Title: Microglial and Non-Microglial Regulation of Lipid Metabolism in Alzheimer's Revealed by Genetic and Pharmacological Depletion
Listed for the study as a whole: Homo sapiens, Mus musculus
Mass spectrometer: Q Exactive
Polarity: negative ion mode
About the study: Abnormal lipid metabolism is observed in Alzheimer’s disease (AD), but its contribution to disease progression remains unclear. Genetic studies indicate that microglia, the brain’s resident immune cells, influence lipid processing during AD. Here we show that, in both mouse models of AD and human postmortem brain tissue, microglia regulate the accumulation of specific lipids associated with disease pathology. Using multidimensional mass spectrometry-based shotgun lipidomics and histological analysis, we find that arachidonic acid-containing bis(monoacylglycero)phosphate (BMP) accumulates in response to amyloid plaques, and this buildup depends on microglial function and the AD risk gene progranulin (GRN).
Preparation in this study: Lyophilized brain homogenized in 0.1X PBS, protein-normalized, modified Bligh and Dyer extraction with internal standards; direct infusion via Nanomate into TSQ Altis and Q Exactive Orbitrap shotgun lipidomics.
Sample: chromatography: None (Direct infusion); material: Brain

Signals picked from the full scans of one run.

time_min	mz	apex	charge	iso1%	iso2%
0.64	892.612	6.5e4	-	-	-
0.64	931.550	6.4e4	-	-	-
0.64	763.001	1.8e5	-	-	-
0.64	798.554	1.4e5	-	-	-
0.64	805.510	1.2e5	-	-	-
0.65	814.547	9.8e4	-	-	-
0.65	844.939	6.9e4	-	-	-
0.65	712.436	6.1e4	-	-	-
0.65	671.985	6.1e4	-	-	-
0.67	628.100	7.5e4	-	-	-
0.67	840.945	6.7e4	-	-	-
0.68	786.521	2.6e5	-	-	-
0.68	766.512	1.5e5	-	-	-
0.68	693.021	1.1e5	-	-	-
0.68	530.298	8.2e4	-	-	-
0.69	778.571	1.1e5	-	-	-
0.69	776.551	7.5e4	-	-	-
0.69	688.991	7.0e4	-	-	-
0.69	688.929	7.0e4	-	-	-
0.71	879.601	2.3e5	-	-	-
0.71	748.523	1.9e5	-	-	-
0.71	806.984	1.5e5	-	-	-
0.71	798.556	1.3e5	-	-	-
0.71	819.627	1.1e5	-	-	-
0.71	700.948	1.1e5	-	-	-
0.71	743.538	9.4e4	-	-	-
0.71	876.618	9.0e4	-	-	-
0.71	833.606	8.8e4	-	-	-
0.71	849.655	8.7e4	-	-	-
0.71	737.504	8.5e4	-	-	-
0.71	721.113	8.2e4	-	-	-
0.71	887.606	8.1e4	-	-	-
0.71	607.151	7.7e4	-	-	-
0.71	537.460	7.6e4	-	-	-
0.71	686.950	7.6e4	-	-	-
0.71	551.457	7.6e4	-	-	-
0.71	894.479	7.5e4	-	-	-
0.71	604.995	7.5e4	-	-	-
0.71	921.924	7.3e4	-	-	-
0.71	764.556	7.2e4	-	-	-
0.71	767.515	6.9e4	-	-	-
0.71	776.023	6.9e4	-	-	-
0.71	555.075	6.9e4	-	-	-
0.71	821.624	6.2e4	-	-	-
0.71	831.522	6.0e4	-	-	-
0.72	815.070	7.4e4	-	-	-
0.79	722.952	6.2e4	-	-	-
0.79	628.100	6.1e4	-	-	-
0.88	719.117	1.1e5	-	-	-
0.88	852.933	9.0e4	-	-	-
0.88	812.532	9.0e4	-	-	-
0.88	703.006	8.4e4	-	-	-
0.88	536.465	6.3e4	-	-	-
0.91	870.973	6.7e4	-	-	-
0.95	986.832	6.4e5	-	-	-
0.95	986.911	2.6e5	-	-	-
0.95	761.004	2.6e5	-	-	-
0.95	820.928	2.6e5	-	-	-
0.95	727.043	2.4e5	-	-	-
0.95	854.929	2.3e5	-	-	-
0.95	679.067	2.1e5	-	-	-
0.95	773.023	2.1e5	-	-	-
0.95	754.937	1.9e5	-	-	-
0.95	617.075	1.8e5	-	-	-
0.95	654.944	1.7e5	-	-	-
0.95	714.964	1.6e5	-	-	-
0.95	770.931	1.4e5	-	-	-
0.95	804.934	1.4e5	-	-	-
0.95	970.916	1.4e5	-	-	-
0.95	870.924	1.4e5	-	-	-
0.95	720.935	1.4e5	-	-	-
0.95	554.950	1.3e5	-	-	-
0.95	798.556	1.2e5	-	-	-
0.95	886.919	1.2e5	-	-	-
0.95	904.926	1.2e5	-	-	-
0.95	604.947	1.1e5	-	-	-
0.95	751.080	1.1e5	-	-	-
0.95	748.522	1.1e5	-	-	-
0.95	769.090	9.2e4	-	-	-
0.95	618.962	6.5e4	-	-	-
0.95	569.099	6.1e4	-	-	-
0.96	954.923	2.7e5	-	-	-
0.96	500.959	1.7e5	-	-	-
0.96	703.103	1.2e5	-	-	-
0.96	782.947	1.0e5	-	-	-
0.96	604.995	8.9e4	-	-	-
0.96	686.950	7.6e4	-	-	-
0.96	852.838	7.0e4	-	-	-
0.96	737.504	6.9e4	-	-	-
0.96	745.434	6.5e4	-	-	-
0.96	737.486	6.4e4	-	-	-
0.96	628.100	6.4e4	-	-	-
1.04	678.431	2.9e6	1	38	8
1.04	708.433	2.4e6	-	-	-
1.04	778.510	2.4e6	-	-	-
1.04	686.472	2.0e6	1	38	9
1.04	790.534	1.6e6	-	-	-
1.04	769.530	1.4e6	-	-	-
1.04	722.449	1.4e6	-	-	-
1.04	765.564	1.3e6	-	-	-
1.04	986.833	8.5e5	1	22	-
1.04	890.635	7.7e5	-	-	-
1.04	710.429	6.3e5	1	47	-
1.04	920.921	6.0e5	1	20	-
1.04	823.577	5.7e5	-	-	-
1.04	827.515	5.3e5	1	49	26
1.04	767.537	4.9e5	-	-	-
1.04	840.526	4.9e5	1	52	-
1.04	771.527	4.6e5	-	-	-
1.04	649.039	4.5e5	-	-	-
1.04	750.540	4.3e5	-	-	-
1.04	577.438	4.2e5	-	-	-
1.04	724.445	4.0e5	1	46	-
1.04	854.929	3.8e5	-	-	-
1.04	986.911	3.8e5	-	-	-
1.04	704.941	3.5e5	-	-	-
1.04	803.514	3.5e5	-	-	-
1.04	820.928	3.4e5	-	-	-
1.04	677.070	3.3e5	-	-	-
1.04	952.831	3.2e5	-	-	-
1.04	732.973	3.2e5	-	-	-
1.04	637.020	3.2e5	-	-	-
1.04	726.540	3.0e5	1	41	-
1.04	786.522	2.9e5	-	-	-
1.04	746.989	2.9e5	-	-	-
1.04	744.992	2.8e5	-	-	-
1.04	633.026	2.8e5	-	-	-
1.04	718.957	2.7e5	1	25	-
1.04	500.959	2.6e5	-	-	-
1.04	886.840	2.5e5	-	-	-
1.04	763.506	2.5e5	-	-	-
1.04	904.614	2.4e5	-	-	-
1.04	754.937	2.4e5	-	-	-
1.04	804.506	2.3e5	-	-	-
1.04	716.960	2.3e5	-	-	-
1.04	879.601	2.3e5	-	-	-
1.04	782.485	2.3e5	1	56	-
1.04	907.632	2.3e5	-	-	-
1.04	804.933	2.2e5	-	-	-
1.04	554.950	2.1e5	-	-	-
1.04	524.275	2.1e5	-	-	-
1.04	702.945	2.1e5	-	-	-
1.04	764.532	2.0e5	-	-	-
1.04	720.935	2.0e5	-	-	-
1.04	970.916	1.9e5	-	-	-
1.04	700.524	1.9e5	1	54	-
1.04	728.979	1.9e5	-	-	-
1.04	623.005	1.8e5	-	-	-
1.04	535.461	1.7e5	-	-	-
1.04	654.944	1.7e5	-	-	-
1.04	920.842	1.7e5	-	-	-
1.04	744.551	1.7e5	-	-	-
1.04	693.082	1.7e5	-	-	-
1.04	681.470	1.7e5	-	-	-
1.04	904.926	1.7e5	-	-	-
1.04	808.981	1.6e5	-	-	-
1.04	766.392	1.6e5	-	-	-
1.04	780.526	1.5e5	-	-	-
1.04	839.559	1.5e5	-	-	-
1.04	762.517	1.5e5	-	-	-
1.04	836.633	1.5e5	1	84	-
1.04	698.018	1.4e5	-	-	-
1.04	846.553	1.3e5	-	-	-
1.04	593.136	1.3e5	-	-	-
1.04	760.510	1.3e5	-	-	-
1.04	736.389	1.3e5	-	-	-
1.04	588.952	1.3e5	-	-	-
1.04	936.914	1.3e5	-	-	-
1.04	752.941	1.3e5	-	-	-
1.04	567.101	1.3e5	-	-	-
1.04	738.503	1.3e5	-	-	-
1.04	679.006	1.3e5	-	-	-
1.04	830.518	1.3e5	-	-	-
1.04	629.488	1.2e5	-	-	-
1.04	681.064	1.2e5	-	-	-
1.04	504.954	1.2e5	-	-	-
1.04	553.086	1.2e5	-	-	-
1.04	803.051	1.2e5	-	-	-
1.04	763.548	1.1e5	1	64	-
1.04	801.054	1.1e5	-	-	-
1.04	597.068	1.1e5	-	-	-
1.04	655.128	1.1e5	-	-	-
1.04	793.594	1.1e5	-	-	-
1.04	750.982	1.1e5	-	-	-
1.04	572.108	1.0e5	-	-	-
1.04	777.561	1.0e5	-	-	-
1.04	866.542	1.0e5	-	-	-
1.04	717.120	9.6e4	-	-	-
1.04	696.022	9.5e4	-	-	-
1.04	571.034	9.5e4	-	-	-
1.04	639.115	9.1e4	-	-	-
1.04	785.504	8.7e4	-	-	-
1.04	843.527	8.6e4	-	-	-
1.04	568.966	8.2e4	-	-	-
1.04	614.084	8.2e4	-	-	-
1.04	765.096	8.2e4	-	-	-
1.04	722.952	8.1e4	-	-	-
1.04	605.056	8.0e4	-	-	-
1.04	892.612	7.7e4	-	-	-
1.04	920.608	7.7e4	-	-	-
